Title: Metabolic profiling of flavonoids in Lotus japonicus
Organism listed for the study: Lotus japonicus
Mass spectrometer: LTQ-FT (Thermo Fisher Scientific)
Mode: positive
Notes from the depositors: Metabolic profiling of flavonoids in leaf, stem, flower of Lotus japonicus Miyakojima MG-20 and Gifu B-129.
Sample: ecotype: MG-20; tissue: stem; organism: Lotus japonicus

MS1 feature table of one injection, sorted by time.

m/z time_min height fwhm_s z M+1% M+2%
271.1890 43.47 5.6e5 28 - - -
1092.0731 43.49 3.3e5 9 1 32 3
459.2246 43.52 3.2e5 10 1 24 -
1091.5696 43.55 2.1e6 13 1 59 20
271.1890 43.55 5.5e5 12 1 13 -
266.2337 43.56 3.0e5 10 - - -
482.2620 43.60 1.7e5 10 1 25 -
465.2353 43.61 2.1e5 9 1 21 -
252.2179 43.69 1.4e5 22 - - -
294.2650 43.70 5.4e5 28 - - -
1135.5615 43.73 2.8e5 9 1 59 23
266.2336 43.77 2.8e5 8 1 13 -
271.1889 43.84 5.1e5 12 - - -
294.2650 43.94 5.2e5 10 - - -
271.1889 43.94 5.1e5 5 - - -
1077.5552 43.94 4.1e5 9 1 58 19
271.1889 44.03 5.0e5 7 - - -
294.2649 44.04 5.3e5 9 - - -
266.2336 44.04 2.9e5 22 1 14 -
665.2851 44.09 2.0e5 10 1 38 8
1123.6869 44.12 1.5e5 307 - - -
252.2179 44.12 1.3e5 7 - - -
271.1889 44.15 5.2e5 4 1 14 -
1075.3514 44.19 1.6e5 16 1 62 21
266.2336 44.32 2.7e5 10 - - -
266.2336 44.37 3.0e5 11 - - -
1077.5553 44.38 3.6e5 8 1 61 18
560.2367 44.38 2.3e5 10 1 26 -
294.2650 44.40 5.1e5 8 1 15 -
271.1890 44.45 5.6e5 19 - - -
1093.3625 44.48 1.5e5 12 1 54 22
294.2651 44.49 4.9e5 14 - - -
271.1890 44.57 5.4e5 9 - - -
631.2989 44.60 2.4e6 13 2 67 -
650.2733 44.60 1.8e5 17 - - -
631.2837 44.63 1.5e5 14 2 60 -
953.4815 44.69 1.4e5 10 1 53 17
266.2337 44.71 3.0e5 13 1 15 -
624.2917 44.74 2.0e5 9 2 69 -
271.1890 44.75 5.0e5 7 - - -
945.3459 44.78 2.3e5 9 1 45 16
294.2650 44.85 5.3e5 13 1 16 -
266.2336 44.86 3.0e5 18 - - -
727.2120 44.94 1.5e5 10 1 37 -
294.2650 44.95 5.4e5 11 - - -
624.2914 45.08 3.1e5 8 2 65 -
294.2650 45.13 5.5e5 7 1 15 -
266.2336 45.30 3.2e5 17 - - -
294.2650 45.31 5.3e5 8 - - -
945.5114 45.33 6.1e5 18 1 52 15
271.1889 45.36 6.0e5 81 1 14 -
294.2650 45.37 5.3e5 10 - - -
294.2649 45.64 5.1e5 9 1 16 -
266.2336 45.65 2.9e5 12 - - -
479.2145 45.67 2.0e5 9 1 21 -
719.2949 45.72 1.3e5 9 1 36 7
266.2336 45.95 3.0e5 15 1 15 -
266.2336 46.20 3.1e5 14 - - -
271.1889 46.21 5.5e5 9 - - -
631.2991 46.23 5.9e5 15 2 61 -
266.2336 46.30 3.1e5 13 - - -
294.2649 46.35 5.5e5 48 1 16 -
266.2336 46.58 3.1e5 15 - - -
651.3054 46.61 9.3e5 9 1 35 6
294.2650 46.65 5.6e5 25 1 15 -
266.2336 46.71 3.0e5 4 - - -
266.2336 46.78 2.9e5 5 - - -
266.2336 47.02 3.1e5 21 1 14 -
294.2649 47.03 5.5e5 22 1 15 1
266.2336 47.21 3.1e5 20 - - -
380.0338 47.22 1.8e5 232 - - -
294.2649 47.37 5.1e5 13 1 17 -
271.1889 47.47 5.9e5 166 - - -
294.2649 47.56 5.1e5 9 1 16 -
266.2336 47.78 3.1e5 38 - - -
294.2649 48.09 5.6e5 33 1 15 1
810.4196 48.09 2.4e5 642 - - -
517.1364 48.20 3.1e5 10 1 26 2
805.2957 48.21 2.6e5 11 1 44 11
376.0396 48.23 6.2e5 1555 - - -
266.2336 48.29 3.1e5 20 - - -
294.2649 48.32 5.8e5 50 1 16 2
266.2336 48.68 3.0e5 12 1 12 -
378.0366 48.76 5.9e5 1555 - - -
294.2649 49.08 5.6e5 18 1 15 -
271.1889 49.28 5.5e5 16 1 13 -
543.1500 49.28 2.1e5 11 1 27 -
521.1677 49.30 8.7e5 10 1 26 3
538.1945 49.30 4.3e5 11 1 28 3
633.2955 49.36 4.2e5 12 1 33 6
266.2336 49.38 3.2e5 43 1 13 -
973.5063 49.39 1.2e6 11 1 52 16
271.1889 49.39 5.9e5 42 - - -
294.2650 49.43 5.9e5 6 1 15 -
266.2336 49.61 2.9e5 6 - - -
252.2179 49.72 1.3e5 19 1 12 -
294.2649 49.78 6.0e5 33 1 15 -
469.3558 49.84 2.1e5 230 - - -
810.9211 49.86 2.0e5 642 - - -
266.2335 49.92 2.9e5 4 1 14 -
